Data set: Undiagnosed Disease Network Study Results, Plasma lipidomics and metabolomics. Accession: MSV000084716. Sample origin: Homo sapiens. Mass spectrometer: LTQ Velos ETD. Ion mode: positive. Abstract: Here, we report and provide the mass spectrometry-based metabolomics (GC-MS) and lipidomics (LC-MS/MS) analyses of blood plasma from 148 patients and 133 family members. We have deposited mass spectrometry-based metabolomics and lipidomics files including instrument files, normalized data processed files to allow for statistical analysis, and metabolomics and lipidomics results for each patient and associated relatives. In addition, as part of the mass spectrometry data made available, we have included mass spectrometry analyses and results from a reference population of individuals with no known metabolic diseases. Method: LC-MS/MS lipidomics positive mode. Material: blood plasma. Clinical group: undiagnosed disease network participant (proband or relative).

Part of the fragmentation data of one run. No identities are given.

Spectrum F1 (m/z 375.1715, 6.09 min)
large [above 25% of base peak]: 263.0471, 319.1096, 375.1727

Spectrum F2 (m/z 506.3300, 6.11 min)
small [below 25%]: 184.0738, 300.2834, 320.1122, 375.1745, 432.2380, 488.2076 | large [above 25% of base peak]: 376.1752, 377.1790, 433.2411, 489.3044

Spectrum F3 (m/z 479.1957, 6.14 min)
small [below 25%]: 178.9509, 192.9889, 339.0628, 366.9715, 369.0956, 391.0001, 424.0107, 461.2409 | large [above 25% of base peak]: 423.0468, 447.0836

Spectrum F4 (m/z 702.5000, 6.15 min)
small [below 25%]: 176.9355, 271.1552, 359.0986, 403.1988, 459.2880, 597.3339, 641.3409, 684.7606 | large [above 25% of base peak]: 227.1068, 685.3932

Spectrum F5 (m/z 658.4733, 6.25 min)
small [below 25%]: 359.2089, 403.2480, 415.2326, 640.7643 | large [above 25% of base peak]: 227.1503, 641.4144

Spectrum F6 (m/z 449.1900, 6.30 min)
small [below 25%]: 149.0363, 165.0313, 179.0470, 213.0080, 361.0967, 417.1592, 449.1851 | large [above 25% of base peak]: 117.0100, 147.0208, 243.0183

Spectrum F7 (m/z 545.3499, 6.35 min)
small [below 25%]: 185.0645, 341.1526, 357.0922, 404.1771, 485.1345, 487.2780, 489.1642, 509.1975 | large [above 25% of base peak]: 184.0508, 527.2946

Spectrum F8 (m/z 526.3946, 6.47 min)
small [below 25%]: 227.1210, 385.2005, 508.3153 | large [above 25% of base peak]: 509.2743

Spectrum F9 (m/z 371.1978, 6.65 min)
small [below 25%]: 83.0740, 101.0216, 164.9522, 211.1010, 259.2193, 315.1783, 353.1600, 355.0716 | large [above 25% of base peak]: 158.9493, 215.0269

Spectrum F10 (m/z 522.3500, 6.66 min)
small [below 25%]: 104.1068, 105.1099, 124.9998, 504.3360, 522.3486 | large [above 25% of base peak]: 184.0735, 185.0771, 186.0779

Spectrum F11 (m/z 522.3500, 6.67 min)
small [below 25%]: 124.9398, 185.9769, 457.4366, 458.3841, 486.3397, 502.2622, 503.4891 | large [above 25% of base peak]: 184.0001, 184.9953, 504.2640

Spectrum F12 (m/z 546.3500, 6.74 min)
small [below 25%]: 105.1103, 106.1102, 167.9803, 186.0778, 258.1107, 528.3361 | large [above 25% of base peak]: 104.1069, 184.0734, 185.0771, 546.3460
